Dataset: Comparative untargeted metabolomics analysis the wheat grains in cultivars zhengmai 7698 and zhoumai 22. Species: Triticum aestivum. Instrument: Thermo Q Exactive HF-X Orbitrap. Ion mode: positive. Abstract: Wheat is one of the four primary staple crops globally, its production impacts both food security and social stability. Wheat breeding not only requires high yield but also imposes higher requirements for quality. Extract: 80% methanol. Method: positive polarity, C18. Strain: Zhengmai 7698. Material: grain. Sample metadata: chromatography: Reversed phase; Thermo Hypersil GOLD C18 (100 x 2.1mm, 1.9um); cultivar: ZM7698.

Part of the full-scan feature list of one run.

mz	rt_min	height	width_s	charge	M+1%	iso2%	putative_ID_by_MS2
381.079	1.38	4.2e8	3	1	14	6
363.069	1.38	9.7e7	3	1	13	5
705.185	1.38	8.8e7	3	1	26	12
525.122	1.38	3.9e7	3	1	22	10
109.029	1.38	3.9e7	2	1	9	-
665.169	1.39	3.6e7	5	1	32	12
189.123	1.39	2.9e7	5	1	10	-
129.066	1.39	2.8e7	5	-	-	-
191.103	1.39	2.7e7	5	-	-	-
138.055	1.40	2.7e8	3	1	8	-
127.039	1.40	2.0e8	8	1	6	-
348.070	1.40	1.3e8	5	1	10	2
325.113	1.40	1.1e8	6	1	15	3
145.050	1.40	8.4e7	8	1	7	-
176.092	1.40	6.1e7	5	1	8	-
162.112	1.40	5.6e7	6	1	8	-
205.118	1.40	3.3e7	5	1	8	-
487.166	1.40	3.1e7	5	1	21	-
289.092	1.40	2.8e7	6	1	13	-	C12H17O8+
238.092	1.40	2.7e7	5	1	10	-	C8H16NO7+
146.092	1.41	2.4e8	4	1	5	1
116.071	1.41	1.2e8	5	1	6	11
465.208	1.41	8.3e7	5	1	20	4
263.171	1.41	7.3e7	4	1	12	-
136.062	1.41	6.6e7	4	1	6	-
144.102	1.41	6.0e7	5	1	8	-
260.197	1.41	3.3e7	4	1	12	-
308.091	1.42	7.0e8	5	1	11	5
268.104	1.42	8.4e7	4	1	10	-
143.118	1.42	3.1e7	4	1	7	-
207.065	1.42	2.8e7	6	1	14	-
229.155	1.43	5.2e8	5	1	12	1
267.086	1.43	3.5e7	5	1	15	-
644.239	1.43	3.3e7	8	1	32	7	C25H42NO18+
241.155	1.44	2.2e8	5	1	13	-	C12H21N2O3+
152.057	1.44	5.1e7	5	1	6	-
113.035	1.44	2.9e7	5	-	-	-
689.211	1.46	4.5e7	16	-	-	-
160.133	1.47	2.9e8	5	1	9	-	C8H18NO2+
460.202	1.47	6.2e7	6	1	18	4	C17H34NO13+
622.255	1.47	6.2e7	5	1	28	7
360.150	1.49	3.8e7	16	-	-	-
522.203	1.50	4.3e7	15	1	21	-
396.035	1.51	2.9e7	18	-	-	-
527.158	1.52	3.0e8	13	1	21	5
365.105	1.52	2.4e8	15	1	13	3
524.150	1.52	3.3e7	11	2	45	-
443.123	1.54	4.2e7	11	2	36	-
123.044	1.55	2.7e7	18	-	-	-
182.081	1.57	6.4e7	9	1	10	-	C9H12NO3+
275.993	1.57	3.4e7	28	1	4	-
136.076	1.57	3.3e7	9	-	-	-
272.065	1.58	3.3e7	19	2	22	-
146.092	1.76	6.6e7	4	-	-	-
348.070	1.76	3.5e7	8	-	-	-
689.211	1.86	6.2e7	7	1	27	7
124.039	1.86	5.2e7	6	1	7	-
465.208	1.88	4.0e7	6	1	23	4
146.092	1.90	2.6e8	8	1	6	-
308.091	1.99	4.1e8	8	1	12	5
160.133	2.02	7.2e7	11	-	-	-	C8H18NO2+
215.016	2.22	5.0e7	9	1	7	1
160.133	2.26	1.8e8	15	1	9	-	C8H18NO2+
132.102	2.83	3.9e7	4	-	-	-
182.081	2.88	4.8e7	15	1	10	-	C9H12NO3+
132.102	2.88	4.7e7	8	-	-	-
132.102	3.14	4.3e7	5	-	-	-
118.086	3.17	3.3e7	6	-	-	-
136.062	3.25	3.1e7	8	-	-	-
118.086	3.28	3.2e7	6	-	-	-
136.062	3.34	3.5e7	6	-	-	-
136.062	3.40	4.1e7	3	-	-	-
132.102	3.44	1.3e8	42	1	0	-
268.104	3.49	1.1e8	21	1	11	-
136.062	3.49	5.1e7	9	1	6	-
118.086	3.69	2.8e7	10	-	-	-
149.961	3.99	2.7e7	5	-	-	-
136.062	4.04	2.9e7	6	-	-	-
152.057	4.61	4.1e7	6	1	5	-
163.977	4.62	6.2e7	192	1	4	-
174.149	4.70	3.3e7	11	1	10	-	C9H20NO2+
333.083	4.75	7.8e7	6	2	28	-
665.168	4.75	3.5e7	5	1	26	12
649.194	4.76	5.3e8	6	1	29	8
644.239	4.76	2.0e8	5	1	28	7	C25H42NO18+
267.086	4.76	6.9e7	5	1	15	2	C13H15O6+
207.065	4.76	5.0e7	5	1	13	-	C11H11O4+
681.131	4.76	4.0e7	5	1	29	23
680.124	4.76	3.7e7	5	-	-	-
646.186	4.76	2.7e7	4	2	57	-
487.142	4.80	6.9e7	5	1	22	5
130.159	4.80	3.4e7	3	-	-	-
171.065	4.80	3.0e7	5	1	9	-
674.250	4.80	3.0e7	4	1	30	8	C26H44NO19+
679.205	4.81	8.8e7	5	1	30	8	C26H40NaO19+
130.159	4.84	4.3e7	7	1	9	-
374.108	4.86	7.2e7	5	1	17	3	C15H20NO10+
265.080	4.90	6.0e7	5	1	11	-
127.050	4.90	4.9e7	5	1	6	-
164.985	4.92	3.6e7	49	-	-	-
120.081	5.00	6.4e8	5	1	0	-
166.086	5.00	5.8e8	5	1	11	-
121.084	5.00	6.2e7	5	1	4	-
474.173	5.01	3.3e7	5	1	21	-
345.131	5.02	4.0e7	5	1	16	-
404.153	5.05	3.1e7	6	1	18	-
220.118	5.06	1.1e8	5	1	10	1
631.185	5.06	4.2e7	7	1	29	7	C25H36NaO17+
116.986	5.06	3.1e7	42	-	-	-
525.307	5.07	1.4e8	5	1	33	6
242.100	5.07	1.4e8	4	1	10	1
405.211	5.12	4.8e7	6	1	19	2
539.322	5.13	3.8e8	5	1	34	6
293.161	5.13	1.0e8	5	1	15	2	C14H21N4O3+
531.169	5.15	6.1e7	5	1	25	6	C21H32NaO14+
323.172	5.16	2.8e7	5	1	15	-
528.133	5.17	3.7e7	5	1	23	4
277.166	5.21	5.8e7	5	1	16	7	Coumaroyl agmatine, C14H20N4O2 [M+H]+
170.060	5.21	5.2e7	2	-	-	-
117.058	5.21	6.2e7	2	1	10	-
130.065	5.21	4.6e7	6	1	11	-
337.187	5.22	9.5e7	4	1	16	2
441.100	5.22	5.2e7	5	1	19	4
151.039	5.22	3.5e7	6	1	10	-
188.071	5.23	3.2e9	4	1	13	1
205.097	5.23	1.5e9	4	1	13	1
146.060	5.23	4.0e8	4	1	10	-
144.081	5.23	3.3e8	4	1	12	-
118.065	5.23	3.2e8	4	1	9	-
159.092	5.23	1.6e8	4	1	10	-	C10H11N2+
170.060	5.23	1.3e8	4	1	11	-
132.081	5.23	1.1e8	4	1	10	-	C9H10N+
227.079	5.23	1.0e8	5	1	14	-
307.176	5.23	8.3e7	5	1	16	2
143.073	5.23	7.2e7	4	1	12	-
115.054	5.23	5.6e7	3	1	9	-
142.065	5.23	4.4e7	4	1	12	-
160.076	5.23	3.7e7	4	1	11	-
351.203	5.24	3.3e7	4	1	15	-	C17H27N4O4+
515.174	5.25	4.0e7	5	1	24	5
347.131	5.27	5.2e7	5	1	14	-	C13H24NaO9+
335.172	5.29	3.6e7	5	1	19	-
130.159	5.29	2.8e7	5	1	9	-
305.161	5.30	6.3e7	4	1	15	-
565.156	5.32	1.8e8	5	1	29	7	C26H29O14+
587.138	5.32	1.2e8	5	1	29	7
301.119	5.33	2.7e7	4	1	13	-
455.116	5.37	4.6e7	5	1	22	-
144.081	5.37	4.4e7	5	-	-	-
347.132	5.41	9.9e7	4	1	15	3	C13H24NaO9+
373.111	5.41	4.6e7	5	1	15	-
381.152	5.41	2.7e7	5	1	20	-
409.184	5.43	1.1e8	7	1	22	-
317.121	5.45	1.5e8	5	1	14	2
390.116	5.46	6.0e7	4	1	20	3	C17H21NNaO8+
138.055	5.47	7.4e7	5	1	8	-
375.127	5.49	1.0e8	5	1	16	3	C14H24NaO10+
395.095	5.49	4.8e7	5	1	18	-
409.111	5.51	6.2e7	4	1	18	-	C17H22NaO10+
153.055	5.54	8.4e7	4	1	8	-
177.055	5.56	4.2e7	5	1	11	-
207.066	5.59	5.7e7	15	1	11	-	C11H11O4+
277.105	5.59	4.5e7	5	1	16	-
415.267	5.61	1.4e8	7	1	22	2
247.131	5.61	3.8e7	8	1	15	-
307.115	5.62	4.6e7	4	1	17	-
208.131	5.65	4.2e7	4	1	11	-
423.163	5.65	2.7e7	5	1	20	-
413.251	5.66	6.0e7	30	1	21	-	C20H38NaO7+
331.137	5.68	4.4e7	5	1	15	-	C13H24NaO8+
183.063	5.69	1.0e8	4	1	7	-
559.309	5.69	2.8e7	11	1	27	-
219.099	5.70	5.5e7	5	1	11	-
169.120	5.70	3.9e7	4	1	8	-
197.118	5.72	4.0e7	5	1	12	-
263.126	5.73	3.1e7	5	1	13	-
261.110	5.81	5.5e7	4	1	14	-
211.094	5.84	7.5e7	4	1	11	-
173.086	5.86	7.9e7	5	1	6	4
197.079	5.87	8.4e7	4	1	9	-
199.131	5.87	4.0e7	4	1	10	-
417.283	5.87	2.8e7	8	1	20	12	C20H42NaO7+
227.126	5.87	2.8e7	4	1	11	4
167.104	5.88	7.1e7	4	1	9	-
411.235	5.90	3.0e7	29	-	-	-
217.047	5.92	7.1e7	4	1	11	-
163.039	5.92	4.1e7	4	1	10	-
399.272	5.93	2.4e8	7	1	23	2	C20H40NaO6+
185.115	5.93	1.2e8	4	1	9	-
397.256	5.95	1.2e8	23	1	22	-	C20H38NaO6+
545.330	5.96	4.6e7	7	1	29	5
543.314	5.97	6.2e7	11	1	29	-	C26H48NaO10+
116.986	6.00	3.7e7	41	-	-	-
236.162	6.03	3.7e7	4	1	13	-
529.335	6.09	3.3e7	5	1	29	4
363.178	6.09	3.3e7	4	1	21	-
379.245	6.12	4.0e7	35	1	21	-
395.240	6.15	6.6e7	24	1	23	-	C20H36NaO6+
203.104	6.16	4.2e7	4	1	11	-
401.288	6.20	2.9e7	12	1	22	-
241.141	6.21	3.9e7	4	1	12	-
227.125	6.22	1.3e8	4	1	11	-
149.012	6.22	7.4e7	42	-	-	-
351.214	6.22	4.7e7	13	1	21	-
383.276	6.27	2.7e8	6	1	22	3
381.261	6.29	3.2e8	8	1	22	-
355.245	6.29	4.2e7	4	1	18	-
527.319	6.29	3.7e7	8	1	30	-
149.012	6.30	7.8e7	3	-	-	-
245.078	6.32	8.6e7	4	1	14	-
525.303	6.32	4.8e7	10	1	28	-
245.115	6.34	5.2e7	4	1	14	-
282.204	6.34	4.5e7	4	1	17	-
267.097	6.34	2.7e7	4	1	14	-
353.230	6.36	5.2e7	8	1	22	2
241.177	6.36	3.7e7	3	1	14	-
379.295	6.38	4.5e7	4	1	22	4	C22H39N2O3+
398.241	6.39	1.3e9	4	1	23	3
376.259	6.39	4.7e8	4	1	22	3	C21H34N3O3+
773.493	6.39	5.8e7	3	1	50	13
331.188	6.39	4.2e7	8	1	20	3
393.286	6.39	3.9e7	5	1	28	23
409.161	6.40	3.1e9	6	1	25	4
387.180	6.40	5.1e8	5	1	25	4
795.334	6.40	1.8e8	5	1	49	14
135.080	6.40	1.3e8	4	1	10	-
471.132	6.40	5.4e7	5	1	25	5
105.070	6.40	3.3e7	4	-	-	-
784.413	6.40	3.3e7	3	1	54	16
404.206	6.41	8.2e7	6	1	27	3	C22H30NO6+
121.065	6.41	3.1e7	3	1	9	-
425.136	6.43	2.0e8	8	1	26	6
158.154	6.48	3.2e7	4	1	9	-	C9H20NO+
264.193	6.49	7.7e7	4	1	16	-
263.056	6.51	9.7e7	13	-	-	-
379.295	6.55	5.6e7	4	1	24	3	C22H39N2O3+
401.278	6.56	4.4e7	5	1	24	-
277.072	6.59	3.4e7	24	-	-	-
149.012	6.60	9.9e7	15	-	-	-
333.167	6.61	6.4e7	4	1	18	2
163.039	6.62	3.9e7	2	1	11	-
318.300	6.63	3.5e8	5	1	20	2
259.094	6.63	1.6e8	4	1	15	1
296.256	6.63	1.1e8	5	1	18	2
362.326	6.63	8.5e7	4	1	25	3
340.282	6.63	6.3e7	3	1	20	-
183.081	6.63	3.0e7	4	1	14	-	C13H11O+
274.274	6.64	1.2e9	5	1	18	2
333.203	6.64	8.4e7	5	1	18	2
335.219	6.68	3.6e7	5	1	19	-
331.188	6.69	5.5e7	4	1	20	-
149.096	6.71	5.9e7	2	-	-	-
230.248	6.72	6.7e7	4	1	15	-
437.193	6.73	2.8e9	6	1	28	5
415.211	6.73	5.4e8	5	1	27	4
851.397	6.73	1.5e8	4	1	55	17
119.086	6.73	1.0e8	5	1	10	-
149.096	6.73	9.3e7	3	1	11	-
432.238	6.73	6.4e7	6	1	26	5
499.163	6.73	4.7e7	4	1	28	5
288.289	6.74	3.3e8	4	1	18	2
453.167	6.75	2.3e8	7	1	26	7
287.162	6.77	3.2e7	5	1	16	-
195.102	6.86	4.9e7	4	1	12	-
167.070	6.86	3.3e7	4	1	11	-
239.162	6.89	1.6e8	4	1	14	1
288.290	6.91	2.8e8	5	1	19	2
411.272	6.91	5.6e7	4	1	22	-
310.272	6.91	2.7e7	4	1	18	-
337.235	6.92	2.0e8	4	1	21	2
359.217	6.92	2.8e7	4	1	19	-
251.125	6.96	7.6e8	4	1	14	1
304.285	6.96	4.9e7	4	1	18	-
229.144	6.96	3.2e7	4	1	12	-	C12H21O4+
172.170	6.97	1.3e8	4	1	11	-
194.152	6.97	4.2e7	4	1	11	-
381.261	7.02	4.5e7	5	1	22	-	C20H38NaO5+
292.225	7.06	3.6e7	5	1	17	-
337.075	7.07	1.8e8	5	1	24	14
515.263	7.11	1.3e8	4	1	30	5
149.012	7.15	1.2e8	29	-	-	-
335.219	7.17	4.6e7	7	1	20	-
316.321	7.17	3.2e7	5	1	22	-	C19H42NO2+
337.235	7.20	8.7e7	4	1	18	2
294.241	7.24	2.9e7	6	1	18	-
316.225	7.26	6.3e7	21	1	19	-	C18H31NNaO2+
235.169	7.26	5.9e7	4	1	16	-
316.321	7.30	1.3e8	4	1	21	2
249.185	7.31	2.7e7	5	1	18	-
334.235	7.34	6.3e7	9	1	20	2
267.193	7.34	2.9e7	4	1	14	-
267.156	7.35	1.4e8	5	1	15	1
316.285	7.35	7.0e7	5	1	20	2
338.266	7.35	5.9e7	5	1	20	2
186.185	7.35	4.5e7	4	1	11	-
149.012	7.39	1.2e8	14	-	-	-
163.039	7.46	3.0e7	3	-	-	-
316.321	7.49	9.4e7	5	1	21	2
322.272	7.49	4.2e7	9	1	22	-
300.290	7.50	4.5e7	12	1	18	-
149.012	7.51	1.2e8	4	-	-	-
393.261	7.51	4.4e7	5	1	23	-
391.245	7.52	2.9e7	6	1	23	-
289.154	7.52	2.7e7	4	1	14	-
320.256	7.54	3.0e8	7	1	20	2
280.263	7.54	3.7e7	6	1	19	-
301.141	7.55	5.7e8	9	1	18	2
317.209	7.55	6.6e7	5	1	20	2
149.023	7.55	4.4e7	9	1	10	-
163.039	7.55	3.9e7	6	1	11	-
281.172	7.56	2.8e7	9	1	20	-
149.012	7.58	1.2e8	3	-	-	-
340.282	7.63	2.4e8	4	1	20	2
318.300	7.64	3.7e8	4	1	20	2
293.209	7.64	4.4e7	6	1	18	-
318.240	7.69	7.2e8	9	1	21	2	C18H33NNaO2+
336.251	7.69	8.7e7	7	1	19	-
296.258	7.69	4.9e7	8	1	19	2
116.986	7.69	7.2e7	175	-	-	-
411.093	7.70	1.9e8	5	1	31	18
149.012	7.70	1.3e8	10	-	-	-
278.248	7.72	4.4e7	8	1	21	-	C18H32NO+
200.201	7.77	2.8e8	4	1	13	1
222.183	7.77	1.4e8	4	1	13	-
317.209	7.79	1.2e8	5	1	20	2
149.012	7.82	1.2e8	5	-	-	-
330.337	7.82	4.7e7	5	1	23	2	C20H44NO2+
149.012	7.86	1.2e8	2	-	-	-
319.224	7.88	1.7e8	5	1	20	2
279.232	7.88	5.3e7	5	1	20	2	C18H31O2+
341.206	7.88	3.3e7	5	1	21	-
324.287	7.91	1.3e8	4	1	19	2
302.305	7.91	1.1e8	4	1	20	2
284.295	7.91	3.8e7	5	1	20	-
149.012	7.92	1.2e8	4	-	-	-
295.225	7.92	3.5e7	5	1	17	-
286.310	7.92	3.3e7	4	1	18	-
311.126	7.95	6.7e7	5	1	12	4
425.214	7.96	2.7e8	5	1	22	4
738.548	7.96	3.5e7	38	1	45	-
780.551	7.96	2.8e7	77	1	48	-	C42H80NNaO8P+
309.203	7.98	8.5e7	5	1	19	2
242.284	8.00	4.5e7	4	1	18	-	C16H36N+
293.209	8.00	4.3e7	4	1	18	-
297.204	8.03	6.5e7	4	1	15	-
149.012	8.12	1.2e8	14	-	-	-
405.261	8.12	2.8e7	5	1	23	-
248.198	8.13	5.1e7	5	1	15	-
226.217	8.13	2.7e7	5	1	16	-
597.412	8.14	1.3e8	21	1	40	8
295.224	8.17	7.9e7	4	1	18	2
320.256	8.21	2.6e8	7	1	20	2
699.356	8.21	4.8e7	5	1	37	10
395.277	8.21	4.3e7	5	1	25	-
149.012	8.25	1.2e8	5	-	-	-
298.214	8.26	4.7e7	7	1	19	-
346.272	8.30	2.7e7	6	1	24	-
321.240	8.33	3.0e8	5	1	20	2
319.224	8.33	1.0e8	8	1	19	2
343.222	8.33	6.8e7	5	1	20	2
281.248	8.33	2.7e7	5	1	18	-	C18H33O2+
377.341	8.34	8.5e7	17	1	28	4	C25H45O2+
348.287	8.34	3.9e7	11	1	24	-
149.012	8.36	1.1e8	14	-	-	-
485.112	8.46	1.2e8	4	1	40	24
358.368	8.48	5.8e7	4	1	25	4	C22H48NO2+
274.214	8.52	2.6e8	11	1	17	1
701.371	8.52	2.5e8	5	1	36	10
537.303	8.52	8.1e7	5	1	32	6
252.232	8.53	6.9e7	11	1	17	2
314.342	8.58	4.5e7	5	1	22	-
490.290	8.65	3.6e7	5	1	25	-	LPC 14:0, C22H46NO7P [M+Na]+
425.109	8.65	3.0e7	15	1	32	21
270.315	8.66	1.3e8	4	1	20	2	C18H40N+
344.256	8.66	2.7e7	5	1	20	-
540.306	8.67	2.1e8	5	1	29	5	C26H48NNaO7P+
518.324	8.67	1.5e8	5	1	30	5	LPC 18:3, C26H48NO7P [M+H]+
778.535	8.67	2.7e7	29	1	47	-	C42H78NNaO8P+
701.371	8.69	9.4e8	5	1	37	9
359.172	8.69	4.9e7	5	2	39	-
263.237	8.70	2.7e7	5	1	19	-
250.214	8.71	5.1e8	4	1	16	1
228.232	8.72	7.3e8	5	1	16	1	C14H30NO+
286.310	8.74	4.2e7	4	1	19	-
262.214	8.76	5.8e7	5	1	17	-
240.232	8.76	3.6e7	5	1	17	-
149.012	8.77	9.4e7	6	-	-	-
500.274	8.77	7.0e7	5	1	25	5
478.293	8.77	4.1e7	5	1	23	4
337.273	8.77	3.1e7	7	1	22	-	C21H37O3+
627.335	8.78	4.8e7	6	1	33	8	C30H52NaO12+
375.250	8.80	2.6e7	5	1	22	-
321.240	8.81	3.6e7	5	1	19	-
937.585	8.82	4.5e7	23	-	-	-
539.319	8.84	2.8e8	5	1	28	6
149.012	8.86	9.8e7	5	-	-	-
447.287	8.86	3.2e7	5	1	29	-
261.221	8.87	4.2e7	8	1	19	-	C18H29O+
300.229	8.88	6.8e8	9	1	20	2
278.248	8.88	1.7e8	8	1	20	2	C18H32NO+
